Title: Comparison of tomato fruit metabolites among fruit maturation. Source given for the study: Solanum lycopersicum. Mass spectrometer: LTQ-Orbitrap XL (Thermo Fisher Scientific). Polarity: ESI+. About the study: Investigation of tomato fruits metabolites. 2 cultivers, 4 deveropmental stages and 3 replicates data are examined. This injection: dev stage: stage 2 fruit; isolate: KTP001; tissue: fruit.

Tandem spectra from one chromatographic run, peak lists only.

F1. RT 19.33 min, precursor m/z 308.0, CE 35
mass/charge: 307.9,291.0,290.0,279.8,265.8,244.9,243.9,209.0,208.0,201.9
RA: 999,33,58,755,360,65,439,51,33,105

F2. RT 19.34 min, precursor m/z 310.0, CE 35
mass/charge: 309.9,292.1,281.9,267.8,247.0,245.9,244.0,203.9,201.9,113.9
RA: 999,51,751,334,36,256,135,73,35,56

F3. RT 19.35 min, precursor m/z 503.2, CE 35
mass/charge: 341.0,325.0,323.0,311.0,291.1,216.9,201.0,175.0,163.0,161.0
RA: 253,438,999,257,29,34,45,344,121,43

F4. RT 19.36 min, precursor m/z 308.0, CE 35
mass/charge: 307.9,290.9,289.9,279.9,265.9,245.0,243.9,209.0,201.9,174.8
RA: 999,38,80,692,320,80,411,37,118,34

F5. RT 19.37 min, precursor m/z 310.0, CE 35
mass/charge: 309.9,292.0,281.9,267.8,247.0,245.9,243.9,203.7,201.8,113.9
RA: 999,49,901,325,45,293,155,65,39,40

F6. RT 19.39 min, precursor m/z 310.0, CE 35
mass/charge: 309.9,291.9,281.9,267.8,247.0,246.0,245.2,243.9,204.0,114.0
RA: 999,45,747,335,26,268,27,147,65,30

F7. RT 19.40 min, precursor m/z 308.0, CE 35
mass/charge: 307.9,290.9,290.0,279.9,265.8,244.9,243.9,208.9,208.0,201.9
RA: 999,36,77,869,406,93,543,45,52,121

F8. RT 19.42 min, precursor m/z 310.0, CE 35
mass/charge: 309.9,292.0,281.8,267.8,247.0,245.9,243.9,203.8,201.9,113.8
RA: 999,64,829,309,51,267,131,63,43,33

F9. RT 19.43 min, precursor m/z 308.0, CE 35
mass/charge: 307.9,291.0,290.0,279.9,272.8,265.8,245.0,243.9,209.0,201.8
RA: 999,23,72,766,21,387,84,433,40,98

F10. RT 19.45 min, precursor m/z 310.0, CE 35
mass/charge: 309.9,292.1,281.9,267.8,246.9,245.8,244.0,207.9,203.8,202.0
RA: 999,74,820,359,49,277,124,24,74,50

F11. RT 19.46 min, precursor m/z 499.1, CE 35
mass/charge: 337.1,318.9,162.9,144.9
RA: 34,979,999,55

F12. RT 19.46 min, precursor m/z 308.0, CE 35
mass/charge: 307.9,291.1,290.0,281.0,279.9,265.9,245.0,243.9,209.0,201.9
RA: 999,34,70,28,817,348,78,467,43,106

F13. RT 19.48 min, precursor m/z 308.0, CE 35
mass/charge: 307.9,291.0,290.0,281.0,279.9,265.8,245.0,244.0,209.0,201.9
RA: 999,45,66,30,798,341,72,456,42,110

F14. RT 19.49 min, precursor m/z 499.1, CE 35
mass/charge: 337.0,319.0,162.9,144.9
RA: 27,996,999,58

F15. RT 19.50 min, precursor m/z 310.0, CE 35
mass/charge: 309.9,292.0,281.9,267.9,247.0,245.8,244.0,203.9,201.9,114.0
RA: 999,72,805,332,38,312,116,45,37,46

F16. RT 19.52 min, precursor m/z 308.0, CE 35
mass/charge: 307.9,290.9,290.0,279.9,265.9,245.0,244.0,209.0,208.1,202.0
RA: 999,25,84,733,354,64,423,23,23,125

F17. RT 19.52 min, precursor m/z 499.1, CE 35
mass/charge: 337.0,319.0,162.9,145.0
RA: 27,977,999,44

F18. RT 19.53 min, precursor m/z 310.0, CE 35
mass/charge: 309.8,291.9,281.9,267.9,247.0,246.0,243.9,209.0,203.9,113.9
RA: 999,34,904,381,42,259,145,31,65,41

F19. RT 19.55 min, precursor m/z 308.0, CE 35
mass/charge: 307.9,290.8,290.0,279.9,265.8,245.0,243.9,209.0,208.1,201.8
RA: 999,24,78,739,404,61,457,36,44,124

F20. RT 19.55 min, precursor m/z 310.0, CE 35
mass/charge: 309.9,292.0,282.0,267.8,245.9,245.0,243.9,203.8,201.9,114.0
RA: 999,56,788,334,272,26,133,72,37,29

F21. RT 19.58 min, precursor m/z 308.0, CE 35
mass/charge: 307.9,290.2,280.9,279.9,265.8,245.0,243.9,209.0,208.0,201.9
RA: 999,76,24,829,347,61,437,49,40,113

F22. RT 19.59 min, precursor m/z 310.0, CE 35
mass/charge: 309.9,292.2,281.9,267.8,247.0,246.0,245.3,244.0,203.8,113.7
RA: 999,43,905,370,42,292,57,114,70,29

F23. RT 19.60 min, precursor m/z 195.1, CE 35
mass/charge: 194.9,177.0,167.0,166.2,153.9,136.9,133.0
RA: 999,38,36,6,7,7,13

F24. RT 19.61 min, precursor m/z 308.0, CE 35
mass/charge: 307.9,290.0,279.9,265.8,244.9,243.8,208.9,208.0,201.8,174.9
RA: 999,71,750,316,77,392,41,39,130,28

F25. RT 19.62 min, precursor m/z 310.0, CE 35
mass/charge: 309.9,292.0,281.9,267.8,247.0,246.0,244.0,208.0,203.9,113.9
RA: 999,50,835,340,35,273,123,27,65,37

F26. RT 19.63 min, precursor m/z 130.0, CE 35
mass/charge: 129.8,111.9,83.8
RA: 999,11,223

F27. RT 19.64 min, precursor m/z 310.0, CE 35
mass/charge: 309.9,292.0,281.9,267.8,246.9,245.9,243.9,203.8,201.9,113.9
RA: 999,53,788,346,43,255,128,68,52,48

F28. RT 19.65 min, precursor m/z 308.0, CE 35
mass/charge: 307.9,291.0,290.1,281.0,279.9,265.8,244.9,244.0,208.0,201.9
RA: 999,39,78,24,726,348,64,430,45,103

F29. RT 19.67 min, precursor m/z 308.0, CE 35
mass/charge: 307.9,290.9,289.9,280.9,279.9,265.9,244.9,243.9,209.0,201.9
RA: 999,37,73,38,820,377,57,385,38,108

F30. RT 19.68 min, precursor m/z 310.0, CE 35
mass/charge: 309.9,292.0,281.9,267.8,246.9,245.9,243.9,203.9,201.9,114.0
RA: 999,43,887,345,39,269,136,70,40,29

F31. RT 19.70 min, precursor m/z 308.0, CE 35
mass/charge: 307.9,290.9,289.9,280.0,265.8,245.0,243.9,209.1,208.0,201.8
RA: 999,40,56,718,321,72,420,24,46,110

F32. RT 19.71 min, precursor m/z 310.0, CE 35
mass/charge: 309.9,292.1,281.9,267.8,246.9,245.9,245.2,243.9,203.9,113.9
RA: 999,47,879,359,40,260,51,142,90,37

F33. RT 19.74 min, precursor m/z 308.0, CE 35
mass/charge: 307.9,291.0,290.0,280.9,279.8,265.8,245.0,243.9,208.0,201.8
RA: 999,37,64,21,761,359,69,449,35,126

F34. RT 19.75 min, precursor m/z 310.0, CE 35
mass/charge: 309.9,292.0,281.9,267.9,246.9,245.9,243.9,208.0,203.9,113.9
RA: 999,79,796,373,47,287,134,30,72,55

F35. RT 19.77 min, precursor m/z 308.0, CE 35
mass/charge: 307.9,291.0,290.1,279.9,265.8,245.0,244.0,209.0,208.0,201.9
RA: 999,27,82,753,303,69,437,37,34,96

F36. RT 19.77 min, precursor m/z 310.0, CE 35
mass/charge: 309.9,292.0,281.9,267.8,247.0,245.9,245.0,244.0,203.8,201.9
RA: 999,49,813,354,42,265,32,156,69,35

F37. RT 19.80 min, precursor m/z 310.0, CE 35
mass/charge: 309.9,292.0,282.0,267.8,247.0,246.0,244.0,203.9,201.9,113.8
RA: 999,49,710,315,28,232,121,75,36,38

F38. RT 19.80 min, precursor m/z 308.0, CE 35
mass/charge: 307.9,289.9,281.0,280.0,265.9,245.0,244.0,209.0,208.1,201.9
RA: 999,52,24,720,336,76,441,30,26,99

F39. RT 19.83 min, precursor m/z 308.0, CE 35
mass/charge: 307.9,291.0,290.0,279.9,265.9,244.9,243.9,209.0,208.0,201.8
RA: 999,30,85,799,340,70,443,34,44,127

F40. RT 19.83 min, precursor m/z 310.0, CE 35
mass/charge: 309.9,292.0,282.0,267.8,247.0,245.9,243.9,203.8,201.9,113.9
RA: 999,82,846,375,38,336,142,89,35,31

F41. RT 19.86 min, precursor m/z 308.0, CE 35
mass/charge: 307.9,290.9,290.0,279.9,265.8,245.0,244.0,208.0,201.8,175.0
RA: 999,26,56,727,371,69,363,31,127,29

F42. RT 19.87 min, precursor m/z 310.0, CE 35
mass/charge: 309.9,292.0,281.9,267.8,247.0,245.9,245.3,243.9,204.0,113.9
RA: 999,50,795,322,39,233,38,136,60,38

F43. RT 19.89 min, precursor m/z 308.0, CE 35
mass/charge: 307.9,290.9,290.1,279.9,265.9,245.0,243.9,209.0,208.0,201.9
RA: 999,33,88,780,338,81,390,43,34,140

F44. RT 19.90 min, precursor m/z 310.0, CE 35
mass/charge: 309.9,292.1,281.9,267.9,246.8,245.8,244.0,203.8,201.9,113.9
RA: 999,62,906,349,32,283,152,69,39,47

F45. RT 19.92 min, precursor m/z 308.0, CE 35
mass/charge: 308.0,291.0,290.0,279.9,265.8,263.0,245.0,243.9,209.0,201.8
RA: 999,37,70,796,308,19,86,426,31,102

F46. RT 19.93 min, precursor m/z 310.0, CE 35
mass/charge: 309.8,292.1,281.9,267.8,247.0,245.9,244.9,243.9,203.9,202.0
RA: 999,64,794,379,45,287,28,117,78,40

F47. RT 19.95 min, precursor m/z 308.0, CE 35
mass/charge: 307.8,291.0,290.1,279.9,265.8,245.0,244.0,208.9,207.8,201.8
RA: 999,45,76,881,352,64,420,28,34,103

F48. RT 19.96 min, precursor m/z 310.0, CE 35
mass/charge: 309.9,292.0,282.0,267.9,245.9,243.9,208.9,208.0,203.9,201.9
RA: 999,56,815,301,281,110,29,21,48,36

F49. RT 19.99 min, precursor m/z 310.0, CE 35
mass/charge: 309.9,291.9,281.9,267.9,246.9,245.9,243.9,203.9,201.9,113.9
RA: 999,44,736,306,38,259,116,57,33,29

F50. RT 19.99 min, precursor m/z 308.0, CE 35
mass/charge: 307.9,291.0,290.0,279.9,265.8,245.0,244.0,209.1,208.0,201.9
RA: 999,40,66,770,312,52,386,26,40,126

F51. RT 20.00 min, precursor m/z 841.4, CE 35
mass/charge: 809.1,805.2,791.1,684.1,679.1,670.1,652.2,647.2,626.2,522.1
RA: 999,58,98,460,578,81,194,361,105,53

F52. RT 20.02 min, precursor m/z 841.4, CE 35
mass/charge: 809.1,791.3,684.1,679.1,670.0,652.2,647.2,643.2,626.3,522.1
RA: 999,88,453,659,89,176,369,51,132,56

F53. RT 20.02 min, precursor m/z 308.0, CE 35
mass/charge: 307.9,291.0,290.0,279.9,265.9,245.0,243.9,208.8,208.0,201.8
RA: 999,31,68,788,352,77,430,30,35,112

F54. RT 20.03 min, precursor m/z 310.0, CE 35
mass/charge: 309.9,292.1,281.9,267.8,246.9,245.9,243.9,203.9,201.9,113.9
RA: 999,77,946,335,32,321,170,84,37,48

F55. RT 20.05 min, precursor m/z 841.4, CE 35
mass/charge: 809.1,805.1,791.2,684.1,679.1,670.1,652.1,647.3,643.2,626.2
RA: 999,60,99,497,716,88,204,391,61,139

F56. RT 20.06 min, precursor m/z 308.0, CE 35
mass/charge: 307.9,291.0,290.1,279.9,265.9,244.9,243.9,208.9,207.8,201.8
RA: 999,36,58,721,367,69,408,28,42,124

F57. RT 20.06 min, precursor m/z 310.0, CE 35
mass/charge: 309.9,292.0,281.9,267.9,246.8,245.9,243.8,203.9,201.9,113.9
RA: 999,48,783,280,31,316,136,64,45,56

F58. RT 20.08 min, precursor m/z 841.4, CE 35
mass/charge: 809.1,805.1,791.2,684.2,679.1,670.0,652.2,647.2,643.2,626.2
RA: 999,66,109,511,823,89,246,400,67,131

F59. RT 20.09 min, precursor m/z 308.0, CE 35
mass/charge: 307.9,290.9,290.0,279.9,265.9,245.0,244.0,209.0,208.0,201.9
RA: 999,29,67,681,282,79,395,37,30,100

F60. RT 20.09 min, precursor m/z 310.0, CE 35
mass/charge: 309.9,291.9,281.9,267.9,247.0,245.9,245.2,243.9,203.9,201.9
RA: 999,51,743,315,51,211,43,139,78,41
